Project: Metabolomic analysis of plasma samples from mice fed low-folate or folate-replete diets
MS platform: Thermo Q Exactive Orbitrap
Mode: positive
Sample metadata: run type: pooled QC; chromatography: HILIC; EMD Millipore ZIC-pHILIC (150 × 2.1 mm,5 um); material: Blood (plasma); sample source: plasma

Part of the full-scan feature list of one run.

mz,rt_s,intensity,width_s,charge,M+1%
835.074,322,1.1e6,25,-,-
130.086,322,9.5e5,38,-,-
228.098,322,5.8e5,18,1,13
423.183,322,2.0e5,27,-,-
212.013,322,1.9e5,7,-,-
842.401,322,1.9e5,17,3,169
302.171,322,1.6e5,27,-,-
250.080,322,1.4e5,20,-,-
212.112,322,9.7e4,6,-,-
239.149,322,8.6e4,28,-,-
573.314,323,5.1e5,31,1,30
132.066,323,3.4e5,20,-,-
213.196,323,2.0e5,25,-,-
175.123,323,1.6e5,18,-,-
182.079,323,1.4e5,30,-,-
212.128,323,1.3e5,19,-,-
283.140,323,9.2e4,23,-,-
140.143,323,8.7e4,16,-,-
167.101,323,8.4e4,24,-,-
430.302,324,7.4e5,34,-,-
294.154,324,6.1e5,36,-,-
405.199,324,1.9e5,24,-,-
255.134,324,1.7e5,18,-,-
178.086,324,1.2e5,32,-,-
128.954,324,1.1e5,13,-,-
229.199,324,8.1e4,24,-,-
148.097,325,3.1e5,24,-,-
237.123,325,2.6e5,21,-,-
200.128,325,1.3e5,53,-,-
135.107,325,1.2e5,17,-,-
316.223,325,1.2e5,34,-,-
429.132,325,9.4e4,32,-,-
251.047,325,8.8e4,12,-,-
188.092,327,8.3e4,16,-,-
439.185,328,2.6e5,20,-,-
455.188,329,6.5e5,17,1,23
206.140,329,8.7e4,36,-,-
322.847,330,1.6e5,19,-,-
130.159,331,6.4e5,29,-,-
182.027,331,2.0e5,15,-,-
324.845,331,1.9e5,16,-,-
140.071,333,1.3e5,32,-,-
336.193,333,8.5e4,39,-,-
215.035,335,1.9e5,14,-,-
431.305,335,1.8e5,32,-,-
186.185,335,1.4e5,20,-,-
144.108,335,1.3e5,19,-,-
326.844,335,1.0e5,18,-,-
102.066,336,1.0e6,18,-,-
144.096,336,1.4e5,10,-,-
217.034,336,8.6e4,13,-,-
193.069,336,8.1e4,15,-,-
121.072,337,7.6e5,15,-,-
115.123,337,7.5e5,5,-,-
271.166,337,8.5e4,28,-,-
514.312,338,7.0e5,26,-,-
223.033,338,1.0e5,15,-,-
198.113,338,1.0e5,17,-,-
221.035,340,2.2e5,17,-,-
146.118,340,1.9e5,14,-,-
263.168,340,1.8e5,21,-,-
237.048,340,9.4e4,14,-,-
145.099,340,8.8e4,16,-,-
757.555,340,8.2e4,8,-,-
231.074,341,2.8e5,15,-,-
521.330,341,1.3e5,22,-,-
321.042,341,1.2e5,15,-,-
139.075,341,1.2e5,21,-,-
123.081,341,1.1e5,31,-,-
191.169,341,8.6e4,12,-,-
303.228,341,8.6e4,16,-,-
235.050,342,2.3e5,14,-,-
515.316,342,2.1e5,21,-,-
146.060,342,2.0e5,17,-,-
168.102,342,1.3e5,20,-,-
94.065,342,1.3e5,20,-,-
258.109,342,1.1e5,22,-,-
139.114,342,1.1e5,13,-,-
151.075,342,1.0e5,24,-,-
90.065,342,8.5e4,21,-,-
163.087,342,8.4e4,17,-,-
91.075,342,8.3e4,6,-,-
192.066,343,7.1e5,20,-,-
176.066,343,3.5e5,24,-,-
316.136,343,2.0e5,33,-,-
219.170,343,1.9e5,9,-,-
371.217,343,1.3e5,17,-,-
301.172,343,1.1e5,22,-,-
399.019,343,1.0e5,7,-,-
343.665,343,9.9e4,9,-,-
86.951,343,8.4e4,19,-,-
195.113,343,8.2e4,17,-,-
136.076,344,2.7e5,28,-,-
133.099,344,2.6e5,20,-,-
84.396,344,1.4e5,16,-,-
252.049,344,1.0e5,48,-,-
180.146,344,9.4e4,17,-,-
132.098,345,4.8e5,10,-,-
116.107,345,2.4e5,16,-,-
261.121,345,1.4e5,61,-,-
